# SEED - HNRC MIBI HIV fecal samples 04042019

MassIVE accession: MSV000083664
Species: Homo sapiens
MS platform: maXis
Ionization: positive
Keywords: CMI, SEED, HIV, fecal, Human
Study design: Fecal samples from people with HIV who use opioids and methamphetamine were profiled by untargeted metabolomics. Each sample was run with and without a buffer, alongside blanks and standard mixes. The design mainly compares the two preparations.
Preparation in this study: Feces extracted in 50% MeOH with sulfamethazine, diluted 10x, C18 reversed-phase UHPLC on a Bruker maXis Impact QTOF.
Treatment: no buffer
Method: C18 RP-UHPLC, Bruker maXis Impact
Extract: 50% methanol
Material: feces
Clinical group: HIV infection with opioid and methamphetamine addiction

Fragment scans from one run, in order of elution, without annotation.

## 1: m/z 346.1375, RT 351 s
质荷比  相对强度
136.924  1.00
138.920  0.05
154.935  0.53
156.928  0.05
172.942  0.14
190.959  0.06
243.164  0.05
305.112  0.09
323.122  0.04
341.130  0.04

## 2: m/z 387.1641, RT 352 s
质荷比  相对强度
136.923  1.00
138.920  0.07
154.934  0.58
172.945  0.18
190.953  0.04
192.881  0.05
225.153  0.04
272.835  0.07
290.847  0.03
305.110  0.21
306.115  0.04
323.122  0.23
341.130  0.22

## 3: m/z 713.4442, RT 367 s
质荷比  相对强度
713.444  1.00

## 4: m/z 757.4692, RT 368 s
质荷比  相对强度
757.469  1.00

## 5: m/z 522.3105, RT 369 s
质荷比  相对强度
89.061  0.03
133.087  0.04
144.079  0.01
147.081  0.02
155.070  0.01
166.092  0.01
177.114  0.02
184.073  0.01
191.108  0.01
243.124  0.01
259.206  0.01
349.184  0.01
393.211  0.01
437.236  0.02
465.248  0.01
481.259  0.02
495.260  0.01
509.275  0.01
519.301  0.02
519.802  0.02
520.303  0.01
522.309  1.00

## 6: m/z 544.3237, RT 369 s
质荷比  相对强度
89.061  0.03
102.069  0.01
133.087  0.04
144.078  0.01
147.082  0.01
166.092  0.01
177.113  0.02
199.096  0.01
259.206  0.01
349.188  0.01
393.211  0.01
421.220  0.01
437.236  0.01
481.261  0.03
495.261  0.01
509.272  0.01
525.288  0.02
539.288  0.01
541.312  0.03
541.820  0.01
542.317  0.01
544.322  1.00

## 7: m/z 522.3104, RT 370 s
质荷比  相对强度
89.061  0.05
133.087  0.05
144.079  0.01
147.082  0.02
155.069  0.01
177.113  0.02
184.074  0.11
199.099  0.01
261.131  0.01
305.160  0.01
349.187  0.01
421.224  0.01
437.238  0.02
438.245  0.01
451.227  0.01
465.246  0.01
481.264  0.02
482.274  0.01
509.276  0.01
519.294  0.02
519.802  0.02
522.310  1.00

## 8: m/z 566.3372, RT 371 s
质荷比  相对强度
89.061  0.02
133.088  0.07
177.116  0.02
294.205  0.60
295.209  0.14
393.204  0.02
525.292  0.02
566.335  1.00

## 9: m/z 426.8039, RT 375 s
质荷比  相对强度
90.056  0.57
223.139  0.19
225.154  0.05
241.148  0.19
243.166  0.05
252.269  0.12
259.159  0.16
261.174  0.04
266.180  0.86
267.184  0.18
272.224  0.08
284.191  0.90
285.196  0.15
302.202  0.41
303.205  0.06
310.170  1.00
311.175  0.20
328.182  0.95
329.182  0.16
330.184  0.04
346.192  0.14
399.215  0.12

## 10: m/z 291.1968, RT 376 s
质荷比  相对强度
81.998  0.06
97.992  0.06
109.994  0.09
112.038  0.15
128.002  0.10
142.992  0.12
146.014  0.06
217.050  0.09
223.138  0.26
225.154  0.13
235.064  0.09
239.135  0.06
241.149  0.29
243.165  0.06
254.211  0.07
259.161  0.15
264.165  0.08
266.181  1.00
267.184  0.19
282.174  0.08
284.191  0.88
285.195  0.08

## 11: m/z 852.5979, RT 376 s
质荷比  相对强度
272.223  0.06
310.170  0.17
316.187  1.00
328.181  0.19
399.219  0.09
493.406  0.03
537.396  0.06
581.384  0.97
582.387  0.33
583.390  0.07

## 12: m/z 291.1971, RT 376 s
质荷比  相对强度
90.055  0.08
97.000  0.06
112.038  0.11
128.002  0.13
142.990  0.08
146.015  0.06
217.053  0.07
223.139  0.25
224.142  0.06
225.150  0.05
235.061  0.05
241.150  0.28
242.158  0.06
243.162  0.06
254.212  0.05
259.159  0.11
266.181  0.90
267.187  0.09
270.174  0.06
283.151  0.06
284.190  1.00
285.195  0.08

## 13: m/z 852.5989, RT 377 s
质荷比  相对强度
272.224  0.07
310.172  0.16
316.187  1.00
328.182  0.17
329.184  0.03
399.218  0.08
537.395  0.05
581.384  0.85
582.387  0.30
583.391  0.05

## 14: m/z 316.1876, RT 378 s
质荷比  相对强度
134.020  0.04
268.299  0.05
272.199  0.08
280.304  0.06
298.310  0.20
316.188  1.00

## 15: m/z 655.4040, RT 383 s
质荷比  相对强度
133.088  0.02
309.149  0.01
602.830  0.01
655.402  1.00

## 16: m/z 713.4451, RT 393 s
质荷比  相对强度
713.445  1.00

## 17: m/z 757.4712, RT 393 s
质荷比  相对强度
757.471  1.00
757.837  0.01

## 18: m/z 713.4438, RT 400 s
质荷比  相对强度
713.444  1.00

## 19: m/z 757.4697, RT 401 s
质荷比  相对强度
757.317  0.01
757.470  1.00

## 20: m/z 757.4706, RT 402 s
质荷比  相对强度
756.778  0.02
757.104  0.01
757.311  0.01
757.471  1.00

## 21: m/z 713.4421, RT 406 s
质荷比  相对强度
133.087  0.07
177.116  0.03
221.134  0.02
291.229  0.03
337.209  0.03
338.213  0.02
451.233  0.03
669.396  0.02
711.751  0.03
713.443  1.00

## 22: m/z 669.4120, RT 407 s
质荷比  相对强度
124.081  0.03
133.086  0.03
175.136  0.02
177.114  0.03
188.104  0.02
666.714  0.02
669.418  1.00

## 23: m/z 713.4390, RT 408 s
质荷比  相对强度
133.088  0.03
335.191  0.04
353.201  0.06
359.295  0.03
415.248  0.02
713.446  1.00

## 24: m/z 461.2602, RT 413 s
质荷比  相对强度
397.245  1.00
398.252  0.27
415.254  0.99
416.254  0.31
433.262  0.55
434.272  0.26
451.275  0.41

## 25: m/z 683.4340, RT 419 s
质荷比  相对强度
80.950  0.06
82.946  0.03
133.086  0.02
177.111  0.01
323.257  0.02
345.238  0.36
346.241  0.08
381.216  0.02
681.441  0.01
683.433  1.00

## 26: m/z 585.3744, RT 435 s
质荷比  相对强度
89.063  0.07
133.085  0.04
140.068  0.10
188.109  0.04
543.343  0.03
558.017  0.05
561.344  0.05
579.351  0.04
582.374  0.17
585.371  1.00

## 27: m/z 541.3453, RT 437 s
质荷比  相对强度
89.060  0.04
133.088  0.04
170.156  0.04
177.118  0.04
221.145  0.03
481.366  0.07
538.345  0.07
539.337  0.04
541.344  1.00

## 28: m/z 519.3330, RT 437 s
质荷比  相对强度
89.060  0.05
177.114  0.06
481.371  0.09
519.335  1.00

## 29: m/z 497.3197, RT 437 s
质荷比  相对强度
232.914  0.04
494.316  0.11
497.321  1.00

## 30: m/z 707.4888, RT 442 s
质荷比  相对强度
89.061  0.03
117.092  0.04
133.089  0.03
146.094  0.05
177.113  0.05
201.123  0.03
707.494  1.00

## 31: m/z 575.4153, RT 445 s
质荷比  相对强度
317.210  0.04
449.286  0.04
575.413  1.00

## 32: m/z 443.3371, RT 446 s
质荷比  相对强度
109.047  0.11
147.117  0.04
361.133  0.08
443.334  1.00

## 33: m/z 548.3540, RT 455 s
质荷比  相对强度
80.947  0.05
431.245  0.05
501.294  0.05
509.281  0.06
548.356  1.00

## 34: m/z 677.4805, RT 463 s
质荷比  相对强度
133.088  0.09
166.087  0.05
177.116  0.06
188.107  0.05
677.482  1.00

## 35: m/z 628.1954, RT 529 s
质荷比  相对强度
149.047  0.14
207.032  0.20
223.066  0.50
224.070  0.15
225.045  0.21
267.002  0.23
281.052  0.19
282.060  0.12
285.012  0.30
299.066  0.32
300.065  0.15
341.017  0.12
342.019  0.12
355.070  1.00
356.074  0.40
357.067  0.23
359.029  0.20
371.102  0.13
372.099  0.09
429.091  0.09
625.397  0.23
626.403  0.11

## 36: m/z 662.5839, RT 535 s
质荷比  相对强度
294.281  0.03
382.348  0.15
522.495  0.12
523.502  0.07
524.502  0.24
525.507  0.06
660.396  0.30
660.892  0.14
662.589  1.00

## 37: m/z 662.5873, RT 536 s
质荷比  相对强度
312.289  0.02
346.791  0.02
382.351  0.10
383.357  0.04
522.489  0.11
523.482  0.03
524.508  0.10
525.508  0.05
660.397  0.03
660.907  0.03
662.586  1.00

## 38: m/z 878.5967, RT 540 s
质荷比  相对强度
284.821  0.05
738.989  0.05
878.598  1.00

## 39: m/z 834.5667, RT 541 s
质荷比  相对强度
177.110  0.01
200.957  0.01
834.571  1.00

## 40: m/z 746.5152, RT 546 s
质荷比  相对强度
133.087  0.01
164.927  0.01
184.074  0.01
188.106  0.01
746.517  1.00

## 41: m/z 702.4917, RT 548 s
质荷比  相对强度
184.892  0.01
306.282  0.03
307.285  0.01
308.294  0.01
429.294  0.01
449.297  0.01
493.301  0.01
702.491  1.00

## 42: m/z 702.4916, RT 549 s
质荷比  相对强度
184.890  0.12
306.284  0.23
307.283  0.09
308.297  0.06
702.491  1.00

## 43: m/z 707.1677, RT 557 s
质荷比  相对强度
184.075  0.02
184.889  0.04
283.051  0.03
285.010  0.02
355.070  0.02
356.078  0.03
357.070  0.04
427.323  0.04
431.085  0.03
707.170  1.00

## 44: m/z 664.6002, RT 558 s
质荷比  相对强度
149.044  0.04
184.890  0.06
207.037  0.03
221.087  0.03
284.814  0.04
285.812  0.03
341.022  0.06
355.079  0.03
359.028  0.05
382.350  0.09
662.589  0.14
664.604  1.00

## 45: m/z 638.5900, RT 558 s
质荷比  相对强度
162.907  0.05
184.892  0.05
203.064  0.03
284.815  0.06
382.347  0.12
494.493  0.04
638.590  1.00

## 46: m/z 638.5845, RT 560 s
质荷比  相对强度
184.894  0.06
284.807  0.03
382.346  0.07
494.493  0.06
638.588  1.00

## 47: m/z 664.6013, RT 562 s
质荷比  相对强度
80.949  0.01
184.891  0.01
284.814  0.01
359.033  0.01
382.347  0.06
383.349  0.05
662.594  0.03
664.604  1.00

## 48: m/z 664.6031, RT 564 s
质荷比  相对强度
184.891  0.01
200.956  0.01
284.817  0.02
382.349  0.08
383.351  0.01
662.591  0.02
664.603  1.00

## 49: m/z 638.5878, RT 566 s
质荷比  相对强度
282.822  0.03
284.817  0.05
382.348  0.06
494.492  0.04
635.139  0.03
635.407  0.02
635.463  0.06
636.156  0.04
638.586  1.00

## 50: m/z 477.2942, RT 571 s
质荷比  相对强度
80.948  0.03
91.055  0.03
147.118  0.07
148.121  0.03
177.013  0.06
184.889  0.08
253.043  1.00
254.046  0.10
271.053  0.04
309.107  0.49
310.110  0.09
365.166  0.19
366.165  0.05
461.261  0.05

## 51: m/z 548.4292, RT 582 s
质荷比  相对强度
172.014  0.05
276.193  0.09
285.819  0.05
294.203  0.21
548.428  1.00

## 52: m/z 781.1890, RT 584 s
质荷比  相对强度
221.089  0.02
223.065  0.02
225.048  0.03
226.948  0.02
281.054  0.05
287.011  0.02
341.015  0.05
342.773  0.02
355.074  0.02
356.073  0.03
357.064  0.05
358.067  0.02
359.035  0.02
360.026  0.02
361.036  0.03
362.023  0.02
372.103  0.03
373.102  0.02
374.096  0.02
431.089  0.03
779.509  0.02
781.185  1.00

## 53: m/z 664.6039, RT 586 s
质荷比  相对强度
80.949  0.05
128.035  0.04
284.812  0.05
334.237  0.05
382.349  0.05
421.270  0.14
427.315  0.03
429.332  0.06
430.333  0.03
435.286  0.04
576.461  0.24
577.469  0.04
578.479  0.03
645.484  0.11
664.602  1.00

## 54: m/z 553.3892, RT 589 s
质荷比  相对强度
80.949  0.05
90.978  0.06
262.254  0.33
263.202  0.13
263.258  0.10
280.262  0.06
281.271  0.05
313.181  1.00
314.186  0.27
315.186  0.04
424.329  0.05
429.331  0.05
550.627  0.59
551.357  0.08
551.637  0.27
553.389  0.53

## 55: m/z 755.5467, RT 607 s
质荷比  相对强度
80.948  0.03
82.945  0.03
140.071  0.03
342.772  0.03
419.261  0.03
699.487  0.07
717.509  0.04
753.493  0.03
755.544  1.00

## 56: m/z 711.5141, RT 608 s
质荷比  相对强度
709.170  0.02
711.517  1.00

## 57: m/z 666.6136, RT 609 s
质荷比  相对强度
80.952  0.06
226.953  0.06
284.816  0.04
323.196  0.06
325.214  0.07
343.225  0.03
382.349  0.04
603.442  0.08
663.487  0.04
664.600  0.24
666.619  1.00

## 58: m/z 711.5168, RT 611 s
质荷比  相对强度
80.950  0.15
216.924  0.06
218.919  0.07
708.167  0.05
708.466  0.05
709.167  0.11
711.518  1.00

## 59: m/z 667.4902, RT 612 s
质荷比  相对强度
226.954  0.01
284.816  0.02
325.199  0.01
345.240  0.02
346.246  0.01
382.348  0.01
598.441  0.02
627.487  0.03
628.497  0.02
664.596  0.02
665.609  0.03
667.492  1.00

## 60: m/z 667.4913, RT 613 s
质荷比  相对强度
64.981  0.02
226.953  0.02
284.812  0.02
311.294  0.02
323.194  0.02
598.442  0.02
664.603  0.06
665.612  0.06
667.490  1.00

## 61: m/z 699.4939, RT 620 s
质荷比  相对强度
321.260  0.04
339.275  0.06
343.224  0.05
345.238  0.04
414.303  0.07
417.240  0.05
419.259  0.19
420.258  0.10
659.514  0.04
699.494  1.00

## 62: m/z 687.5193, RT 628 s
质荷比  相对强度
216.928  0.04
226.953  0.04
280.897  0.03
685.430  0.12
687.517  1.00

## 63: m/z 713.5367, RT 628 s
质荷比  相对强度
206.898  0.01
216.924  0.03
226.951  0.01
413.203  0.01
669.451  0.01
673.469  0.02
674.488  0.03
675.477  0.02
713.534  1.00
